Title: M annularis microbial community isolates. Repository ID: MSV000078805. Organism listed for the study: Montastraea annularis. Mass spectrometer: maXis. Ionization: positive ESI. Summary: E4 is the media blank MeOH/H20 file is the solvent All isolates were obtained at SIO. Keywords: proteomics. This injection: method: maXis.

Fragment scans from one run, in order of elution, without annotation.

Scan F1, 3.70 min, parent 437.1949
{Peak: 121.098 / 500, Peak: 262.927 / 455, Peak: 285.134 / 433, Peak: 288.897 / 677, Peak: 289.029 / 477, Peak: 301.904 / 477, Peak: 314.857 / 533, Peak: 324.806 / 533, Peak: 330.382 / 444, Peak: 341.869 / 999, Peak: 344.853 / 444, Peak: 350.866 / 621, Peak: 359.857 / 455, Peak: 360.852 / 444, Peak: 360.891 / 444, Peak: 366.867 / 488, Peak: 368.888 / 477, Peak: 370.185 / 666, Peak: 373.871 / 588, Peak: 375.080 / 566, Peak: 378.872 / 733, Peak: 384.873 / 500, Peak: 391.858 / 688, Peak: 392.031 / 566, Peak: 394.864 / 500, Peak: 396.883 / 755, Peak: 397.353 / 710, Peak: 398.798 / 466, Peak: 409.340 / 444, Peak: 412.824 / 444, Peak: 414.887 / 721, Peak: 415.131 / 488, Peak: 416.859 / 533, Peak: 426.839 / 455, Peak: 435.238 / 455, Peak: 437.200 / 555}

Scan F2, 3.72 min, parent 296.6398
{Peak: 127.100 / 285, Peak: 133.100 / 272, Peak: 136.109 / 421, Peak: 138.105 / 401, Peak: 157.095 / 299, Peak: 158.932 / 272, Peak: 170.930 / 272, Peak: 182.091 / 360, Peak: 183.018 / 306, Peak: 204.061 / 387, Peak: 213.920 / 272, Peak: 214.917 / 972, Peak: 226.818 / 442, Peak: 229.938 / 340, Peak: 230.934 / 272, Peak: 231.848 / 347, Peak: 235.960 / 408, Peak: 239.241 / 272, Peak: 249.079 / 279, Peak: 252.921 / 347, Peak: 254.920 / 360, Peak: 257.250 / 320, Peak: 258.934 / 279, Peak: 267.056 / 353, Peak: 267.124 / 999, Peak: 274.917 / 387, Peak: 275.118 / 313, Peak: 275.266 / 353, Peak: 275.920 / 408, Peak: 276.119 / 421, Peak: 276.274 / 353, Peak: 278.912 / 415, Peak: 279.087 / 326, Peak: 284.124 / 306, Peak: 285.128 / 360, Peak: 286.112 / 394}

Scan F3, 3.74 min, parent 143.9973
{Peak: 96.995 / 274, Peak: 97.961 / 243, Peak: 97.992 / 264, Peak: 98.061 / 107, Peak: 100.108 / 223, Peak: 103.955 / 132, Peak: 105.952 / 183, Peak: 115.971 / 208, Peak: 121.030 / 304, Peak: 121.969 / 208, Peak: 122.023 / 233, Peak: 124.974 / 249, Peak: 125.989 / 289, Peak: 128.019 / 107, Peak: 128.986 / 238, Peak: 130.990 / 46, Peak: 131.962 / 172, Peak: 133.980 / 999}

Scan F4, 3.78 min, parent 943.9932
{Peak: 122.059 / 165, Peak: 267.033 / 129, Peak: 289.879 / 227, Peak: 347.166 / 247, Peak: 399.116 / 170, Peak: 461.238 / 180, Peak: 510.126 / 129, Peak: 510.225 / 129, Peak: 533.206 / 201, Peak: 536.873 / 175, Peak: 561.670 / 268, Peak: 716.004 / 170, Peak: 719.648 / 216, Peak: 737.223 / 242, Peak: 747.122 / 149, Peak: 748.335 / 268, Peak: 751.887 / 149, Peak: 762.142 / 160, Peak: 768.718 / 139, Peak: 769.175 / 175, Peak: 797.728 / 232, Peak: 805.098 / 165, Peak: 805.781 / 165, Peak: 810.117 / 206, Peak: 840.565 / 144, Peak: 841.096 / 206, Peak: 847.650 / 258, Peak: 850.965 / 201, Peak: 866.141 / 180, Peak: 866.644 / 201, Peak: 875.296 / 227, Peak: 883.631 / 196, Peak: 894.703 / 185, Peak: 895.221 / 227, Peak: 906.791 / 201, Peak: 943.992 / 999}

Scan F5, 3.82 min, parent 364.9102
{Peak: 114.064 / 588, Peak: 169.048 / 573, Peak: 185.036 / 500, Peak: 213.917 / 500, Peak: 237.071 / 514, Peak: 248.939 / 837, Peak: 256.903 / 529, Peak: 266.939 / 485, Peak: 268.912 / 896, Peak: 276.142 / 926, Peak: 284.114 / 690, Peak: 284.936 / 588, Peak: 290.845 / 617, Peak: 295.788 / 588, Peak: 303.853 / 514, Peak: 308.866 / 852, Peak: 313.983 / 661, Peak: 316.922 / 661, Peak: 318.912 / 808, Peak: 321.995 / 661, Peak: 323.904 / 808, Peak: 324.136 / 470, Peak: 326.885 / 558, Peak: 328.386 / 705, Peak: 329.873 / 926, Peak: 330.892 / 999, Peak: 336.225 / 867, Peak: 338.904 / 558, Peak: 340.891 / 632, Peak: 343.861 / 558, Peak: 346.907 / 470, Peak: 347.196 / 646, Peak: 359.280 / 764, Peak: 362.894 / 543, Peak: 363.204 / 500, Peak: 364.907 / 661}

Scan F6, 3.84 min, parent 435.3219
{Peak: 137.067 / 120, Peak: 169.030 / 109, Peak: 176.034 / 142, Peak: 230.926 / 109, Peak: 243.043 / 117, Peak: 277.078 / 169, Peak: 287.349 / 120, Peak: 302.831 / 109, Peak: 310.922 / 136, Peak: 327.220 / 109, Peak: 327.886 / 122, Peak: 332.400 / 166, Peak: 334.925 / 155, Peak: 344.086 / 131, Peak: 350.875 / 131, Peak: 351.872 / 174, Peak: 359.681 / 139, Peak: 360.862 / 114, Peak: 368.888 / 223, Peak: 372.202 / 114, Peak: 378.872 / 193, Peak: 379.838 / 117, Peak: 383.062 / 142, Peak: 388.849 / 142, Peak: 392.848 / 142, Peak: 396.888 / 253, Peak: 402.845 / 161, Peak: 414.855 / 196, Peak: 414.883 / 144, Peak: 415.290 / 133, Peak: 416.913 / 139, Peak: 423.818 / 158, Peak: 424.305 / 131, Peak: 424.809 / 112, Peak: 432.331 / 144, Peak: 435.318 / 999}

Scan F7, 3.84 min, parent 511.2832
{Peak: 109.104 / 460, Peak: 127.017 / 408, Peak: 148.074 / 443, Peak: 158.034 / 460, Peak: 193.104 / 382, Peak: 207.978 / 391, Peak: 218.083 / 391, Peak: 226.148 / 469, Peak: 234.110 / 487, Peak: 247.138 / 434, Peak: 251.184 / 400, Peak: 255.191 / 391, Peak: 286.877 / 374, Peak: 300.059 / 460, Peak: 303.735 / 530, Peak: 317.199 / 391, Peak: 352.217 / 434, Peak: 368.233 / 487, Peak: 380.202 / 382, Peak: 407.830 / 460, Peak: 408.980 / 374, Peak: 421.666 / 460, Peak: 424.026 / 382, Peak: 425.210 / 469, Peak: 429.870 / 478, Peak: 437.949 / 434, Peak: 469.045 / 478, Peak: 472.143 / 530, Peak: 485.049 / 408, Peak: 489.078 / 478, Peak: 493.267 / 999, Peak: 493.787 / 469, Peak: 494.273 / 452, Peak: 494.853 / 382, Peak: 501.249 / 382, Peak: 511.277 / 521}

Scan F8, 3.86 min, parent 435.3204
{Peak: 137.067 / 145, Peak: 173.133 / 192, Peak: 207.059 / 139, Peak: 208.130 / 161, Peak: 219.080 / 170, Peak: 250.989 / 161, Peak: 280.269 / 148, Peak: 290.900 / 139, Peak: 292.105 / 195, Peak: 311.013 / 154, Peak: 314.820 / 161, Peak: 314.847 / 255, Peak: 324.961 / 135, Peak: 327.881 / 142, Peak: 332.862 / 167, Peak: 350.875 / 309, Peak: 352.876 / 154, Peak: 359.368 / 173, Peak: 360.300 / 151, Peak: 362.288 / 145, Peak: 378.839 / 151, Peak: 384.247 / 145, Peak: 386.288 / 142, Peak: 387.251 / 176, Peak: 390.853 / 158, Peak: 395.197 / 142, Peak: 396.872 / 132, Peak: 404.867 / 139, Peak: 410.864 / 151, Peak: 414.149 / 135, Peak: 414.185 / 139, Peak: 414.887 / 236, Peak: 415.291 / 132, Peak: 416.163 / 154, Peak: 432.866 / 167, Peak: 435.320 / 999}

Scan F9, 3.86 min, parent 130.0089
{Peak: 98.999 / 514, Peak: 108.039 / 685, Peak: 116.932 / 999}

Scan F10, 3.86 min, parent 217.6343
{Peak: 124.091 / 825, Peak: 135.942 / 101, Peak: 140.877 / 449, Peak: 149.030 / 999, Peak: 152.955 / 739, Peak: 154.882 / 478, Peak: 156.973 / 275, Peak: 158.925 / 507, Peak: 158.963 / 739, Peak: 160.897 / 695, Peak: 164.921 / 333, Peak: 165.872 / 261, Peak: 166.080 / 565, Peak: 169.048 / 796, Peak: 173.062 / 709, Peak: 175.009 / 478, Peak: 175.947 / 492, Peak: 184.064 / 434, Peak: 184.944 / 840, Peak: 194.971 / 666, Peak: 195.769 / 492, Peak: 195.947 / 739, Peak: 200.927 / 652, Peak: 205.950 / 840, Peak: 206.915 / 391, Peak: 208.102 / 840}

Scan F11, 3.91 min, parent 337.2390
{Peak: 129.022 / 351, Peak: 196.025 / 358, Peak: 202.872 / 379, Peak: 242.925 / 351, Peak: 247.106 / 413, Peak: 258.897 / 958, Peak: 260.049 / 310, Peak: 272.889 / 889, Peak: 275.121 / 737, Peak: 276.879 / 338, Peak: 276.918 / 999, Peak: 277.873 / 379, Peak: 278.908 / 296, Peak: 279.889 / 365, Peak: 281.048 / 407, Peak: 285.006 / 393, Peak: 285.205 / 296, Peak: 291.908 / 386, Peak: 293.037 / 427, Peak: 293.115 / 351, Peak: 293.142 / 296, Peak: 293.173 / 358, Peak: 294.093 / 469, Peak: 294.918 / 875, Peak: 294.977 / 303, Peak: 297.898 / 586, Peak: 298.111 / 358, Peak: 300.917 / 358, Peak: 306.918 / 310, Peak: 312.928 / 427, Peak: 313.942 / 400, Peak: 314.927 / 455, Peak: 317.941 / 344, Peak: 324.907 / 386, Peak: 330.947 / 413, Peak: 337.238 / 620}

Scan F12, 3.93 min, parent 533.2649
{Peak: 181.102 / 67, Peak: 190.088 / 65, Peak: 210.204 / 70, Peak: 287.108 / 56, Peak: 291.066 / 50, Peak: 303.127 / 58, Peak: 311.929 / 49, Peak: 313.075 / 54, Peak: 321.200 / 61, Peak: 324.108 / 49, Peak: 326.720 / 55, Peak: 368.149 / 55, Peak: 368.878 / 56, Peak: 385.788 / 65, Peak: 408.245 / 81, Peak: 417.303 / 60, Peak: 428.834 / 58, Peak: 430.163 / 53, Peak: 437.194 / 999, Peak: 438.195 / 164, Peak: 461.274 / 50, Peak: 469.024 / 58, Peak: 473.242 / 49, Peak: 489.270 / 54, Peak: 493.243 / 50, Peak: 498.256 / 50, Peak: 499.252 / 87, Peak: 513.745 / 65, Peak: 515.254 / 154, Peak: 516.250 / 54, Peak: 521.274 / 64, Peak: 529.855 / 56, Peak: 530.276 / 49, Peak: 530.652 / 54, Peak: 530.757 / 89, Peak: 533.263 / 904}

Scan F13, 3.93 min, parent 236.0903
{Peak: 135.083 / 373, Peak: 152.947 / 352, Peak: 154.968 / 303, Peak: 156.047 / 366, Peak: 162.047 / 422, Peak: 166.051 / 415, Peak: 168.982 / 373, Peak: 169.052 / 654, Peak: 173.931 / 309, Peak: 178.053 / 366, Peak: 182.936 / 394, Peak: 184.971 / 309, Peak: 185.017 / 338, Peak: 185.036 / 274, Peak: 194.951 / 303, Peak: 195.110 / 288, Peak: 195.919 / 274, Peak: 198.930 / 373, Peak: 199.931 / 324, Peak: 200.894 / 317, Peak: 200.951 / 999, Peak: 202.958 / 450, Peak: 204.940 / 422, Peak: 207.104 / 260, Peak: 212.964 / 288, Peak: 214.033 / 303, Peak: 214.966 / 295, Peak: 216.934 / 260, Peak: 218.935 / 303, Peak: 225.929 / 253, Peak: 231.119 / 324, Peak: 233.961 / 303}

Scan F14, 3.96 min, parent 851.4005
{Peak: 355.404 / 53, Peak: 372.244 / 63, Peak: 415.185 / 80, Peak: 423.244 / 51, Peak: 436.996 / 51, Peak: 437.197 / 999, Peak: 437.251 / 61, Peak: 437.320 / 108, Peak: 438.195 / 218, Peak: 438.239 / 88, Peak: 438.277 / 80, Peak: 440.316 / 75, Peak: 452.786 / 47, Peak: 493.190 / 77, Peak: 538.783 / 88, Peak: 546.776 / 77, Peak: 558.113 / 65, Peak: 563.987 / 79, Peak: 585.654 / 84, Peak: 606.750 / 67, Peak: 635.989 / 100, Peak: 676.713 / 71, Peak: 690.686 / 55, Peak: 722.651 / 69, Peak: 724.679 / 49, Peak: 730.403 / 67, Peak: 776.214 / 100, Peak: 804.636 / 57, Peak: 808.024 / 75, Peak: 810.010 / 73, Peak: 810.707 / 100, Peak: 815.056 / 63, Peak: 817.772 / 41, Peak: 820.123 / 80}

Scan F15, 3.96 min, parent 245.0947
{Peak: 107.085 / 352, Peak: 110.971 / 253, Peak: 128.979 / 281, Peak: 135.079 / 317, Peak: 156.114 / 331, Peak: 160.997 / 429, Peak: 163.921 / 246, Peak: 164.926 / 366, Peak: 169.051 / 999, Peak: 171.126 / 422, Peak: 178.055 / 331, Peak: 183.018 / 359, Peak: 184.028 / 295, Peak: 184.969 / 253, Peak: 185.911 / 267, Peak: 187.948 / 352, Peak: 195.057 / 246, Peak: 199.150 / 317, Peak: 203.913 / 331, Peak: 215.161 / 443, Peak: 219.946 / 295, Peak: 220.953 / 225, Peak: 221.923 / 225, Peak: 222.054 / 380, Peak: 224.950 / 260, Peak: 226.184 / 331, Peak: 227.081 / 338, Peak: 227.940 / 289, Peak: 230.929 / 281, Peak: 231.930 / 633, Peak: 231.951 / 387, Peak: 233.052 / 302, Peak: 236.085 / 310, Peak: 239.935 / 851, Peak: 243.201 / 302, Peak: 245.097 / 359}

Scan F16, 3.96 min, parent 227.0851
{Peak: 101.954 / 236, Peak: 104.960 / 196, Peak: 110.975 / 236, Peak: 120.955 / 181, Peak: 126.149 / 236, Peak: 138.967 / 261, Peak: 142.981 / 176, Peak: 147.122 / 201, Peak: 156.976 / 442, Peak: 158.970 / 161, Peak: 160.990 / 171, Peak: 166.875 / 206, Peak: 166.960 / 627, Peak: 167.070 / 276, Peak: 167.956 / 156, Peak: 168.952 / 241, Peak: 170.084 / 211, Peak: 174.987 / 226, Peak: 175.962 / 221, Peak: 184.935 / 181, Peak: 184.971 / 999, Peak: 185.969 / 241, Peak: 186.962 / 166, Peak: 186.981 / 296, Peak: 189.051 / 171, Peak: 192.949 / 261, Peak: 193.945 / 151, Peak: 195.107 / 176, Peak: 196.783 / 151, Peak: 202.982 / 241, Peak: 205.938 / 256, Peak: 206.066 / 246, Peak: 207.985 / 622, Peak: 208.119 / 286, Peak: 216.950 / 246, Peak: 223.967 / 276}

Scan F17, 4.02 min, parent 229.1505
{Peak: 117.848 / 532, Peak: 128.039 / 629, Peak: 129.054 / 677, Peak: 133.982 / 838, Peak: 144.961 / 580, Peak: 145.926 / 677, Peak: 145.950 / 564, Peak: 147.004 / 806, Peak: 157.102 / 693, Peak: 157.941 / 564, Peak: 158.962 / 741, Peak: 166.954 / 661, Peak: 174.985 / 725, Peak: 179.929 / 773, Peak: 182.938 / 999, Peak: 184.974 / 612, Peak: 186.962 / 838, Peak: 191.914 / 661, Peak: 191.941 / 693, Peak: 193.944 / 822, Peak: 194.909 / 854, Peak: 195.974 / 806, Peak: 203.042 / 516, Peak: 203.911 / 548, Peak: 209.930 / 580, Peak: 210.992 / 644, Peak: 211.966 / 806, Peak: 214.921 / 419, Peak: 214.948 / 773, Peak: 218.012 / 886, Peak: 221.148 / 693, Peak: 227.153 / 596}

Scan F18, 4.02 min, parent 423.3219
{Peak: 153.836 / 162, Peak: 192.877 / 173, Peak: 215.079 / 154, Peak: 217.079 / 195, Peak: 236.991 / 206, Peak: 239.989 / 147, Peak: 261.919 / 195, Peak: 281.061 / 235, Peak: 313.226 / 147, Peak: 331.395 / 198, Peak: 332.898 / 173, Peak: 334.229 / 187, Peak: 334.808 / 220, Peak: 337.364 / 169, Peak: 349.824 / 158, Peak: 352.840 / 169, Peak: 354.374 / 187, Peak: 354.868 / 180, Peak: 356.905 / 187, Peak: 357.849 / 220, Peak: 364.862 / 191, Peak: 379.086 / 187, Peak: 380.896 / 165, Peak: 382.676 / 180, Peak: 382.859 / 195, Peak: 387.704 / 184, Peak: 388.683 / 220, Peak: 390.065 / 154, Peak: 394.789 / 162, Peak: 395.754 / 228, Peak: 396.126 / 162, Peak: 405.319 / 191, Peak: 410.058 / 154, Peak: 411.363 / 176, Peak: 420.820 / 151, Peak: 423.319 / 999}

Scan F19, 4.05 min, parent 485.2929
{Peak: 117.066 / 297, Peak: 244.929 / 291, Peak: 253.934 / 392, Peak: 312.916 / 268, Peak: 314.844 / 380, Peak: 317.184 / 315, Peak: 332.861 / 291, Peak: 335.663 / 274, Peak: 355.419 / 351, Peak: 359.254 / 297, Peak: 369.891 / 268, Peak: 374.824 / 387, Peak: 380.842 / 274, Peak: 392.083 / 303, Peak: 395.386 / 315, Peak: 395.833 / 291, Peak: 404.835 / 327, Peak: 411.154 / 392, Peak: 412.833 / 268, Peak: 418.380 / 268, Peak: 419.821 / 274, Peak: 423.489 / 291, Peak: 428.849 / 839, Peak: 429.857 / 274, Peak: 433.162 / 274, Peak: 439.277 / 440, Peak: 443.480 / 274, Peak: 444.830 / 268, Peak: 445.896 / 268, Peak: 446.870 / 999, Peak: 447.363 / 327, Peak: 464.874 / 981, Peak: 464.914 / 280, Peak: 468.042 / 351, Peak: 470.830 / 297, Peak: 482.863 / 333}

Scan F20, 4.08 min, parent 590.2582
{Peak: 137.990 / 126, Peak: 298.273 / 139, Peak: 300.134 / 155, Peak: 318.157 / 121, Peak: 349.066 / 121, Peak: 365.060 / 129, Peak: 368.157 / 124, Peak: 379.184 / 126, Peak: 386.159 / 226, Peak: 401.130 / 134, Peak: 402.234 / 134, Peak: 402.792 / 124, Peak: 404.165 / 126, Peak: 407.199 / 124, Peak: 451.206 / 152, Peak: 464.096 / 152, Peak: 470.386 / 168, Peak: 476.181 / 121, Peak: 478.217 / 150, Peak: 479.192 / 131, Peak: 486.210 / 137, Peak: 493.204 / 300, Peak: 494.207 / 195, Peak: 531.222 / 121, Peak: 532.213 / 121, Peak: 536.772 / 137, Peak: 544.276 / 158, Peak: 549.229 / 460, Peak: 558.239 / 137, Peak: 567.236 / 999, Peak: 568.232 / 223, Peak: 569.241 / 339, Peak: 584.980 / 192, Peak: 585.252 / 513, Peak: 586.246 / 481, Peak: 587.257 / 181}

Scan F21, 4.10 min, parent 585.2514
{Peak: 184.960 / 321, Peak: 199.136 / 312, Peak: 282.912 / 440, Peak: 295.107 / 440, Peak: 312.083 / 431, Peak: 314.075 / 403, Peak: 323.847 / 541, Peak: 360.020 / 550, Peak: 394.833 / 412, Peak: 416.824 / 477, Peak: 446.863 / 394, Peak: 464.882 / 706, Peak: 466.872 / 541, Peak: 475.205 / 367, Peak: 477.313 / 623, Peak: 484.838 / 358, Peak: 487.228 / 385, Peak: 487.948 / 440, Peak: 488.299 / 522, Peak: 497.790 / 431, Peak: 503.951 / 495, Peak: 511.223 / 330, Peak: 527.308 / 614, Peak: 530.771 / 522, Peak: 535.146 / 321, Peak: 538.764 / 376, Peak: 541.260 / 321, Peak: 548.219 / 412, Peak: 550.764 / 312, Peak: 551.077 / 449, Peak: 558.239 / 504, Peak: 565.811 / 376, Peak: 567.245 / 999, Peak: 567.530 / 321, Peak: 568.289 / 358, Peak: 570.818 / 367}

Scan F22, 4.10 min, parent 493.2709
{Peak: 117.070 / 491, Peak: 130.091 / 413, Peak: 147.110 / 344, Peak: 150.051 / 422, Peak: 184.061 / 413, Peak: 192.030 / 362, Peak: 220.052 / 344, Peak: 251.181 / 388, Peak: 306.842 / 344, Peak: 320.897 / 413, Peak: 356.316 / 370, Peak: 356.872 / 362, Peak: 358.870 / 413, Peak: 369.864 / 422, Peak: 378.867 / 344, Peak: 386.890 / 431, Peak: 399.852 / 422, Peak: 402.078 / 405, Peak: 405.800 / 431, Peak: 413.080 / 396, Peak: 414.897 / 448, Peak: 416.373 / 448, Peak: 432.247 / 413, Peak: 432.761 / 413, Peak: 439.802 / 379, Peak: 444.218 / 465, Peak: 448.033 / 551, Peak: 450.837 / 353, Peak: 454.501 / 422, Peak: 455.311 / 362, Peak: 456.781 / 422, Peak: 457.045 / 422, Peak: 465.854 / 379, Peak: 466.889 / 379, Peak: 467.870 / 353, Peak: 477.276 / 999}

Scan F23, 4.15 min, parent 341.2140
{Peak: 120.019 / 192, Peak: 135.972 / 179, Peak: 163.989 / 238, Peak: 167.068 / 215, Peak: 169.105 / 188, Peak: 181.096 / 247, Peak: 182.010 / 183, Peak: 196.024 / 179, Peak: 212.039 / 197, Peak: 248.941 / 188, Peak: 257.937 / 197, Peak: 266.115 / 247, Peak: 275.118 / 325, Peak: 277.008 / 197, Peak: 279.919 / 188, Peak: 280.902 / 229, Peak: 282.189 / 197, Peak: 283.893 / 261, Peak: 284.120 / 999, Peak: 284.687 / 247, Peak: 284.929 / 202, Peak: 288.874 / 188, Peak: 290.906 / 247, Peak: 291.910 / 325, Peak: 293.132 / 403, Peak: 295.893 / 197, Peak: 297.897 / 275, Peak: 298.919 / 206, Peak: 300.961 / 215, Peak: 304.904 / 206, Peak: 314.949 / 215, Peak: 318.109 / 270, Peak: 326.267 / 275, Peak: 327.893 / 192, Peak: 329.884 / 426, Peak: 330.393 / 188}

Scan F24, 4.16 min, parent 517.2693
{Peak: 121.914 / 134, Peak: 145.103 / 197, Peak: 171.066 / 205, Peak: 206.049 / 142, Peak: 212.917 / 154, Peak: 228.183 / 201, Peak: 304.880 / 150, Peak: 310.925 / 154, Peak: 362.447 / 142, Peak: 364.175 / 170, Peak: 365.091 / 182, Peak: 371.860 / 182, Peak: 395.232 / 182, Peak: 403.064 / 178, Peak: 413.116 / 229, Peak: 420.829 / 197, Peak: 426.881 / 138, Peak: 436.476 / 261, Peak: 443.217 / 166, Peak: 445.283 / 146, Peak: 449.258 / 158, Peak: 451.052 / 190, Peak: 455.264 / 138, Peak: 456.530 / 174, Peak: 458.525 / 166, Peak: 463.813 / 146, Peak: 469.320 / 170, Peak: 471.525 / 166, Peak: 472.484 / 158, Peak: 472.523 / 213, Peak: 473.284 / 166, Peak: 488.202 / 288, Peak: 489.464 / 186, Peak: 499.266 / 269, Peak: 514.849 / 154, Peak: 517.271 / 999}

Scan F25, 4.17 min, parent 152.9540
{Peak: 110.095 / 57, Peak: 112.002 / 465, Peak: 116.932 / 999, Peak: 118.928 / 340, Peak: 134.945 / 795, Peak: 149.063 / 318}

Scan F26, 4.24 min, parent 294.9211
{Peak: 107.087 / 382, Peak: 140.917 / 344, Peak: 151.108 / 318, Peak: 175.193 / 312, Peak: 176.944 / 267, Peak: 185.903 / 331, Peak: 196.931 / 350, Peak: 209.101 / 318, Peak: 212.918 / 286, Peak: 214.919 / 503, Peak: 215.890 / 395, Peak: 219.129 / 286, Peak: 224.893 / 312, Peak: 226.914 / 325, Peak: 230.095 / 344, Peak: 231.881 / 305, Peak: 232.926 / 490, Peak: 233.894 / 382, Peak: 243.905 / 337, Peak: 247.062 / 401, Peak: 249.086 / 286, Peak: 250.934 / 528, Peak: 255.989 / 395, Peak: 257.257 / 312, Peak: 258.087 / 286, Peak: 259.985 / 293, Peak: 261.914 / 350, Peak: 263.770 / 318, Peak: 269.914 / 999, Peak: 270.924 / 286, Peak: 273.906 / 305, Peak: 275.134 / 280, Peak: 277.011 / 331, Peak: 283.920 / 350, Peak: 293.061 / 280, Peak: 293.200 / 356}

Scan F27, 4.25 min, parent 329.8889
{Peak: 129.054 / 462, Peak: 138.100 / 440, Peak: 150.029 / 655, Peak: 165.028 / 537, Peak: 167.001 / 451, Peak: 198.051 / 526, Peak: 200.883 / 548, Peak: 214.916 / 398, Peak: 233.942 / 398, Peak: 238.089 / 505, Peak: 242.107 / 473, Peak: 254.873 / 473, Peak: 256.951 / 483, Peak: 259.082 / 430, Peak: 263.904 / 365, Peak: 268.263 / 494, Peak: 270.300 / 451, Peak: 272.886 / 526, Peak: 276.125 / 644, Peak: 284.013 / 569, Peak: 286.095 / 591, Peak: 288.962 / 440, Peak: 290.918 / 623, Peak: 291.059 / 473, Peak: 291.900 / 601, Peak: 294.141 / 387, Peak: 294.936 / 462, Peak: 295.890 / 430, Peak: 299.899 / 999, Peak: 302.907 / 559, Peak: 304.904 / 601, Peak: 308.886 / 719, Peak: 308.898 / 483, Peak: 308.911 / 365, Peak: 311.865 / 537, Peak: 326.889 / 354}

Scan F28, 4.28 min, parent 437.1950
{Peak: 149.131 / 156, Peak: 271.917 / 140, Peak: 294.237 / 159, Peak: 299.903 / 171, Peak: 314.858 / 116, Peak: 325.836 / 128, Peak: 332.885 / 134, Peak: 333.811 / 128, Peak: 339.160 / 125, Peak: 342.843 / 131, Peak: 349.360 / 153, Peak: 350.874 / 192, Peak: 354.932 / 140, Peak: 357.357 / 140, Peak: 360.871 / 156, Peak: 368.886 / 250, Peak: 370.855 / 137, Peak: 374.249 / 147, Peak: 378.149 / 122, Peak: 378.874 / 122, Peak: 381.347 / 144, Peak: 385.354 / 116, Peak: 386.358 / 186, Peak: 387.865 / 134, Peak: 391.878 / 128, Peak: 395.299 / 125, Peak: 396.877 / 232, Peak: 398.143 / 140, Peak: 398.862 / 134, Peak: 409.832 / 140, Peak: 412.187 / 199, Peak: 412.874 / 223, Peak: 414.892 / 147, Peak: 416.840 / 134, Peak: 418.860 / 199, Peak: 437.194 / 999}

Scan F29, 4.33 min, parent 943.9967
{Peak: 357.376 / 49, Peak: 363.159 / 297, Peak: 543.145 / 267, Peak: 568.654 / 445, Peak: 579.720 / 247, Peak: 712.241 / 386, Peak: 770.843 / 356, Peak: 792.664 / 158, Peak: 795.213 / 139, Peak: 805.211 / 386, Peak: 809.869 / 415, Peak: 814.704 / 139, Peak: 816.629 / 475, Peak: 821.576 / 475, Peak: 826.635 / 356, Peak: 830.643 / 218, Peak: 868.607 / 247, Peak: 870.132 / 237, Peak: 875.762 / 415, Peak: 911.599 / 188, Peak: 922.618 / 326, Peak: 943.988 / 999}

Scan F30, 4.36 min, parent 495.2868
{Peak: 124.024 / 229, Peak: 145.172 / 189, Peak: 161.008 / 199, Peak: 183.080 / 189, Peak: 235.835 / 209, Peak: 276.866 / 301, Peak: 319.086 / 229, Peak: 319.914 / 184, Peak: 320.131 / 224, Peak: 341.148 / 214, Peak: 346.051 / 184, Peak: 351.362 / 240, Peak: 357.849 / 245, Peak: 366.745 / 189, Peak: 366.867 / 245, Peak: 378.871 / 194, Peak: 381.350 / 270, Peak: 386.260 / 194, Peak: 394.844 / 280, Peak: 396.880 / 331, Peak: 403.927 / 250, Peak: 407.247 / 209, Peak: 416.332 / 306, Peak: 423.796 / 275, Peak: 424.226 / 240, Peak: 431.814 / 189, Peak: 442.271 / 250, Peak: 445.829 / 260, Peak: 449.271 / 209, Peak: 449.857 / 189, Peak: 452.303 / 214, Peak: 459.279 / 199, Peak: 471.175 / 194, Peak: 472.683 / 229, Peak: 477.278 / 255, Peak: 495.287 / 999}
